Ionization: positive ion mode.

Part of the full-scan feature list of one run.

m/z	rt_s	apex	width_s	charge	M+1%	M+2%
586.485	975	1.5e2	14	-	-	-
594.579	975	1.5e2	13	-	-	-
608.595	975	1.4e2	12	-	-	-
509.468	975	1.2e2	14	-	-	-
612.525	975	1.1e2	3	-	-	-
439.388	975	1.1e2	13	-	-	-
483.451	975	1.0e2	9	-	-	-
684.589	975	9.3e1	6	-	-	-
540.437	975	8.7e1	16	-	-	-
415.295	975	8.5e1	7	-	-	-
354.285	975	7.4e1	5	-	-	-
663.606	975	6.5e1	3	-	-	-
217.104	975	6.4e1	16	-	-	-
741.611	975	5.6e1	4	-	-	-
349.285	975	4.7e1	9	-	-	-
709.578	975	4.6e1	6	-	-	-
195.120	975	4.3e1	5	-	-	-
613.513	976	1.2e2	8	-	-	-
588.535	976	1.2e2	8	-	-	-
582.580	976	1.1e2	7	-	-	-
584.478	976	1.0e2	8	-	-	-
516.431	976	1.0e2	11	-	-	-
146.981	976	8.5e1	66	-	-	-
338.339	976	8.1e1	9	-	-	-
697.583	976	5.9e1	6	-	-	-
143.960	976	4.8e1	10	-	-	-
744.578	976	4.5e1	4	-	-	-
493.435	976	1.6e2	30	-	-	-
568.559	976	1.3e2	4	-	-	-
411.355	976	1.3e2	16	-	-	-
629.517	976	1.2e2	4	-	-	-
530.433	976	1.1e2	4	-	-	-
677.637	976	5.3e1	3	-	-	-
413.380	976	4.8e1	4	-	-	-
395.338	976	3.9e1	5	-	-	-
590.555	977	1.3e2	3	-	-	-
746.563	977	8.9e1	21	1	71	-
457.345	977	7.9e1	4	-	-	-
486.377	977	6.3e1	4	-	-	-
569.572	977	4.7e1	6	-	-	-
382.331	977	3.9e1	10	-	-	-
501.404	977	1.4e2	8	-	-	-
584.488	977	1.2e2	7	-	-	-
494.448	977	1.2e2	13	-	-	-
636.623	977	1.2e2	11	-	-	-
618.578	977	1.1e2	5	-	-	-
567.465	977	1.1e2	6	-	-	-
464.399	977	1.0e2	10	-	-	-
671.551	977	8.6e1	6	-	-	-
419.329	977	7.4e1	9	-	-	-
313.234	977	6.9e1	24	-	-	-
363.283	977	5.9e1	4	-	-	-
688.653	977	5.4e1	8	-	-	-
704.688	977	5.1e1	5	-	-	-
760.572	977	4.2e1	10	-	-	-
542.559	977	4.2e1	3	-	-	-
556.445	978	1.4e2	7	-	-	-
441.358	978	1.3e2	3	-	-	-
565.531	978	1.1e2	3	-	-	-
602.554	978	1.0e2	5	-	-	-
627.518	978	1.0e2	11	-	-	-
488.390	978	9.2e1	11	-	-	-
367.302	978	8.9e1	12	-	-	-
643.211	978	8.1e1	4	-	-	-
102.082	978	7.2e1	4	-	-	-
523.474	978	1.5e2	6	-	-	-
620.590	978	1.3e2	7	-	-	-
702.535	978	1.1e2	16	-	-	-
642.205	978	1.1e2	4	-	-	-
554.546	978	1.1e2	4	-	-	-
490.408	978	1.1e2	14	-	-	-
646.613	978	1.1e2	12	-	-	-
457.354	978	8.4e1	4	-	-	-
371.097	978	7.5e1	4	-	-	-
460.366	978	7.1e1	8	-	-	-
742.630	978	6.4e1	9	-	-	-
368.303	978	6.3e1	10	-	-	-
431.331	978	5.9e1	10	-	-	-
644.210	978	5.8e1	3	-	-	-
507.452	979	1.6e2	16	-	-	-
527.428	979	1.5e2	29	-	-	-
557.461	979	1.3e2	4	-	-	-
530.441	979	1.0e2	13	-	-	-
490.417	979	1.0e2	4	-	-	-
511.394	979	9.0e1	8	-	-	-
726.617	979	6.2e1	8	-	-	-
500.506	979	3.8e1	5	-	-	-
495.452	979	1.4e2	32	-	-	-
452.394	979	1.3e2	21	-	-	-
541.442	979	1.2e2	8	-	-	-
560.499	979	1.2e2	13	-	-	-
511.479	979	8.8e1	9	-	-	-
408.354	979	8.6e1	36	-	-	-
354.289	979	7.1e1	15	-	-	-
644.491	979	6.8e1	4	-	-	-
717.569	979	5.2e1	4	-	-	-
458.352	979	5.0e1	12	-	-	-
1008.745	979	3.7e1	3	-	-	-
517.428	980	1.5e2	6	-	-	-
658.503	980	1.3e2	5	-	-	-
616.469	980	1.1e2	8	-	-	-
568.570	980	9.3e1	5	-	-	-
384.354	980	3.9e1	3	-	-	-
697.433	980	1.3e2	4	1	41	-
634.599	980	1.2e2	5	-	-	-
656.555	980	1.2e2	5	-	-	-
421.346	980	1.1e2	41	-	-	-
630.575	980	9.9e1	6	-	-	-
422.359	980	8.4e1	10	-	-	-
486.389	980	7.7e1	13	-	-	-
434.357	980	6.7e1	9	-	-	-
545.451	981	1.4e2	5	-	-	-
554.555	981	1.0e2	9	-	-	-
476.396	981	9.9e1	4	-	-	-
462.386	981	9.0e1	45	-	-	-
593.574	981	7.7e1	4	-	-	-
674.521	981	7.3e1	11	-	-	-
474.374	981	7.0e1	7	-	-	-
371.274	981	5.0e1	8	-	-	-
341.283	981	4.8e1	11	-	-	-
195.123	981	4.5e1	5	-	-	-
182.961	981	3.7e1	5	-	-	-
435.358	981	1.6e2	8	-	-	-
589.501	981	1.5e2	21	-	-	-
559.470	981	1.3e2	5	-	-	-
478.415	981	1.2e2	21	-	-	-
380.318	981	9.1e1	17	-	-	-
539.522	981	8.2e1	5	-	-	-
540.542	981	7.7e1	3	-	-	-
389.279	981	6.9e1	12	-	-	-
561.475	982	1.6e2	12	-	-	-
512.408	982	1.4e2	8	-	-	-
602.542	982	1.3e2	5	-	-	-
547.482	982	1.3e2	5	-	-	-
604.563	982	1.2e2	3	-	-	-
391.288	982	1.1e2	38	-	-	-
471.361	982	9.0e1	25	-	-	-
457.345	982	8.9e1	8	-	-	-
525.408	982	7.4e1	4	-	-	-
469.352	982	7.3e1	4	-	-	-
426.384	982	7.1e1	6	-	-	-
381.311	982	5.4e1	6	-	-	-
555.568	982	4.0e1	5	-	-	-
423.354	982	1.5e2	67	-	-	-
925.649	982	1.0e2	9	-	-	-
697.592	982	6.7e1	6	-	-	-
353.281	982	5.7e1	7	-	-	-
713.611	982	5.2e1	5	-	-	-
417.309	982	4.8e1	3	-	-	-
103.957	982	4.8e1	58	-	-	-
563.494	983	1.4e2	4	-	-	-
452.399	983	1.2e2	6	-	-	-
448.367	983	9.9e1	11	-	-	-
504.429	983	9.6e1	11	-	-	-
409.353	983	7.6e1	5	-	-	-
500.402	983	6.8e1	9	-	-	-
725.619	983	6.1e1	5	-	-	-
926.638	983	5.1e1	2	-	-	-
756.614	983	5.0e1	5	-	-	-
405.315	983	4.9e1	9	-	-	-
140.998	983	3.7e1	4	-	-	-
575.476	983	1.5e2	6	-	-	-
453.405	983	1.3e2	14	-	-	-
616.458	983	1.3e2	4	-	-	-
366.313	983	1.0e2	23	-	-	-
666.674	983	5.4e1	10	-	-	-
402.287	983	4.9e1	10	-	-	-
795.557	983	4.4e1	4	-	-	-
534.474	984	1.4e2	5	-	-	-
537.494	984	1.3e2	3	-	-	-
599.501	984	1.2e2	10	-	-	-
394.337	984	7.8e1	4	-	-	-
568.465	984	7.7e1	4	-	-	-
413.375	984	5.6e1	6	-	-	-
413.275	984	3.9e1	5	-	-	-
535.474	984	1.6e2	4	-	-	-
487.383	984	1.6e2	10	-	-	-
533.469	984	1.3e2	4	-	-	-
920.681	984	1.2e2	5	1	69	-
532.466	984	1.1e2	10	-	-	-
664.656	984	8.0e1	3	-	-	-
676.646	984	7.6e1	3	-	-	-
472.370	984	5.5e1	12	-	-	-
352.300	984	5.0e1	13	-	-	-
571.466	985	1.5e2	16	-	-	-
498.397	985	1.5e2	23	-	-	-
606.579	985	1.5e2	8	-	-	-
582.585	985	1.2e2	11	-	-	-
436.373	985	1.1e2	13	-	-	-
616.564	985	9.3e1	10	-	-	-
698.603	985	8.3e1	7	-	-	-
624.624	985	7.7e1	3	-	-	-
638.647	985	6.8e1	7	-	-	-
846.663	985	5.6e1	4	-	-	-
603.514	985	1.5e2	18	-	-	-
549.482	985	1.5e2	5	-	-	-
467.418	985	1.4e2	4	-	-	-
631.529	985	1.4e2	12	-	-	-
481.433	985	1.4e2	19	-	-	-
602.533	985	1.3e2	6	-	-	-
501.408	985	1.3e2	5	-	-	-
492.432	985	1.1e2	7	-	-	-
450.392	985	1.1e2	7	-	-	-
634.620	985	9.7e1	11	-	-	-
596.500	985	7.9e1	5	-	-	-
444.337	985	4.9e1	4	-	-	-
556.450	986	1.5e2	8	-	-	-
424.362	986	1.5e2	61	-	-	-
559.466	986	1.4e2	5	-	-	-
435.364	986	1.4e2	21	-	-	-
587.486	986	1.4e2	4	-	-	-
618.583	986	1.4e2	4	-	-	-
632.593	986	1.1e2	4	-	-	-
367.304	986	1.0e2	21	-	-	-
502.407	986	1.0e2	12	-	-	-
640.553	986	8.9e1	4	-	-	-
488.399	986	7.8e1	8	-	-	-
650.646	986	7.3e1	6	-	-	-
672.523	986	7.1e1	5	-	-	-
674.648	986	6.9e1	11	-	-	-
876.657	986	1.6e2	8	1	55	-
487.383	986	1.6e2	38	-	-	-
604.548	986	1.6e2	4	-	-	-
590.548	986	1.4e2	17	-	-	-
439.387	986	1.1e2	12	-	-	-
622.607	986	1.1e2	14	-	-	-
611.510	986	1.0e2	3	-	-	-
411.355	986	9.4e1	5	-	-	-
678.659	986	8.1e1	3	-	-	-
726.619	986	7.5e1	5	-	-	-
791.594	986	4.5e1	5	-	-	-
562.511	987	1.5e2	4	-	-	-
533.461	987	1.5e2	5	-	-	-
594.588	987	1.3e2	6	-	-	-
628.532	987	1.3e2	8	-	-	-
646.604	987	9.1e1	8	-	-	-
448.372	987	8.5e1	7	-	-	-
102.083	987	7.7e1	4	-	-	-
743.622	987	5.2e1	6	-	-	-
707.497	987	5.2e1	3	-	-	-
897.593	987	4.8e1	5	-	-	-
563.485	987	1.6e2	5	-	-	-
685.544	987	1.4e2	13	-	-	-
520.462	987	1.3e2	9	-	-	-
443.334	987	1.0e2	11	-	-	-
476.405	987	9.3e1	2	-	-	-
593.487	987	9.2e1	10	-	-	-
419.341	987	8.9e1	5	-	-	-
377.293	987	8.7e1	2	-	-	-
660.632	987	7.3e1	18	-	-	-
363.285	987	6.2e1	10	-	-	-
890.674	987	5.5e1	8	-	-	-
804.623	987	3.9e1	5	-	-	-
757.609	987	3.7e1	7	-	-	-
793.572	988	1.3e2	6	-	-	-
690.654	988	7.1e1	3	-	-	-
711.605	988	6.2e1	6	-	-	-
733.574	988	6.1e1	4	-	-	-
403.293	988	5.8e1	3	-	-	-
412.378	988	4.9e1	6	-	-	-
406.331	988	4.3e1	12	-	-	-
512.409	988	1.4e2	4	-	-	-
605.523	988	1.4e2	8	-	-	-
837.588	988	1.4e2	6	1	51	-
597.507	988	1.2e2	5	-	-	-
466.401	988	1.1e2	5	-	-	-
685.531	988	1.1e2	5	-	-	-
530.446	988	9.6e1	7	-	-	-
802.626	988	7.6e1	4	-	-	-
514.424	988	7.4e1	3	-	-	-
616.574	988	7.4e1	6	-	-	-
682.592	988	6.8e1	4	-	-	-
681.563	988	6.6e1	5	-	-	-
725.606	988	5.9e1	4	-	-	-
407.334	988	5.8e1	3	-	-	-
441.366	989	1.6e2	9	-	-	-
586.480	989	1.5e2	7	-	-	-
453.395	989	1.5e2	3	-	-	-
645.545	989	1.2e2	12	-	-	-
532.456	989	1.1e2	6	-	-	-
466.412	989	1.1e2	5	-	-	-
478.410	989	9.7e1	7	-	-	-
504.423	989	9.5e1	5	-	-	-
510.386	989	6.3e1	3	-	-	-
675.642	989	4.9e1	4	-	-	-
531.444	989	1.5e2	4	-	-	-
459.355	989	1.3e2	7	-	-	-
564.536	989	1.3e2	2	-	-	-
643.532	989	1.1e2	13	-	-	-
730.464	989	8.3e1	3	-	-	-
474.384	989	7.1e1	14	-	-	-
794.581	989	6.1e1	6	-	-	-
385.288	989	5.7e1	5	-	-	-
576.514	990	1.6e2	5	-	-	-
542.425	990	1.5e2	8	-	-	-
601.490	990	1.3e2	9	-	-	-
793.563	990	1.2e2	6	-	-	-
650.626	990	1.1e2	6	-	-	-
696.592	990	7.7e1	9	-	-	-
427.391	990	6.6e1	20	-	-	-
740.633	990	5.9e1	4	-	-	-
803.620	990	4.9e1	9	-	-	-
716.697	990	4.4e1	8	-	-	-
470.351	990	4.0e1	4	-	-	-
587.484	990	1.4e2	5	-	-	-
524.502	990	1.4e2	3	-	-	-
588.521	990	1.3e2	11	-	-	-
749.541	990	1.3e2	10	-	-	-
525.402	990	1.2e2	7	-	-	-
464.402	990	1.1e2	38	-	-	-
518.448	990	1.0e2	4	-	-	-
425.375	990	9.9e1	6	-	-	-
516.430	990	9.2e1	10	-	-	-
471.369	990	8.9e1	8	-	-	-
644.600	990	8.2e1	7	-	-	-
667.539	990	7.7e1	6	-	-	-
710.596	990	5.8e1	5	-	-	-
678.682	990	5.2e1	4	-	-	-
420.349	990	4.9e1	24	-	-	-
517.433	991	1.5e2	12	-	-	-
568.566	991	1.1e2	6	-	-	-
758.605	991	7.4e1	5	-	-	-
539.529	991	6.9e1	6	-	-	-
690.666	991	6.8e1	4	-	-	-
349.286	991	5.3e1	8	-	-	-
392.300	991	4.9e1	7	-	-	-
610.189	991	4.6e1	4	-	-	-
549.476	991	1.6e2	5	-	-	-
557.450	991	1.5e2	16	-	-	-
424.368	991	1.5e2	4	-	-	-
521.466	991	1.2e2	5	-	-	-
539.434	991	9.1e1	4	-	-	-
422.365	991	7.5e1	15	-	-	-
419.335	991	6.6e1	4	-	-	-
460.372	991	6.3e1	8	-	-	-
552.532	992	1.4e2	5	-	-	-
604.547	992	1.4e2	14	-	-	-
705.523	992	1.2e2	5	-	-	-
625.520	992	1.0e2	4	-	-	-
553.437	992	7.9e1	5	-	-	-
581.578	992	7.9e1	10	-	-	-
790.596	992	7.9e1	2	-	-	-
660.504	992	7.6e1	3	-	-	-
765.517	992	7.0e1	4	-	-	-
409.342	992	6.6e1	3	-	-	-
395.334	992	5.0e1	11	-	-	-
621.550	992	1.4e2	3	-	-	-
589.491	992	1.4e2	5	-	-	-
594.580	992	1.3e2	10	-	-	-
616.468	992	9.9e1	3	-	-	-
540.535	992	8.7e1	6	-	-	-
716.565	992	6.9e1	6	-	-	-
747.567	992	6.7e1	9	-	-	-
791.613	992	5.4e1	4	-	-	-
507.346	992	4.3e1	4	-	-	-
607.545	993	1.4e2	4	-	-	-
522.477	993	1.4e2	10	-	-	-
633.540	993	1.2e2	7	-	-	-
427.381	993	7.3e1	6	-	-	-
742.618	993	6.7e1	6	-	-	-
413.373	993	5.3e1	9	-	-	-
498.496	993	5.1e1	4	-	-	-
313.237	993	4.8e1	4	-	-	-
678.484	993	4.7e1	5	-	-	-
587.475	993	1.5e2	3	-	-	-
684.582	993	1.1e2	4	-	-	-
450.388	993	9.2e1	6	-	-	-
554.453	993	9.0e1	4	-	-	-
354.282	993	6.5e1	8	-	-	-
417.309	993	5.7e1	3	-	-	-
772.611	993	4.0e1	3	-	-	-
459.350	994	1.5e2	16	-	-	-
602.528	994	1.3e2	6	-	-	-
714.575	994	1.1e2	10	-	-	-
554.555	994	1.1e2	4	-	-	-
598.500	994	9.7e1	6	-	-	-
411.354	994	9.7e1	27	-	-	-
662.640	994	9.0e1	4	-	-	-
409.349	994	7.7e1	5	-	-	-
511.482	994	7.3e1	5	-	-	-
721.493	994	6.5e1	10	-	-	-
750.534	994	6.1e1	6	-	-	-
674.494	994	5.1e1	6	-	-	-
470.345	994	5.1e1	4	-	-	-
435.358	994	1.5e2	19	-	-	-
705.516	994	1.3e2	15	1	56	-
628.522	994	1.3e2	4	-	-	-
541.441	994	1.1e2	7	-	-	-
636.620	994	1.1e2	5	-	-	-
650.637	994	9.1e1	7	-	-	-
380.321	994	8.9e1	6	-	-	-
397.339	994	7.2e1	9	-	-	-
419.327	994	7.0e1	3	-	-	-
716.557	994	6.3e1	10	-	-	-
402.293	994	5.6e1	4	-	-	-
431.331	994	5.0e1	7	-	-	-
472.362	994	4.8e1	7	-	-	-
510.399	994	4.6e1	2	-	-	-
615.500	995	1.5e2	5	-	-	-
498.401	995	1.5e2	7	-	-	-
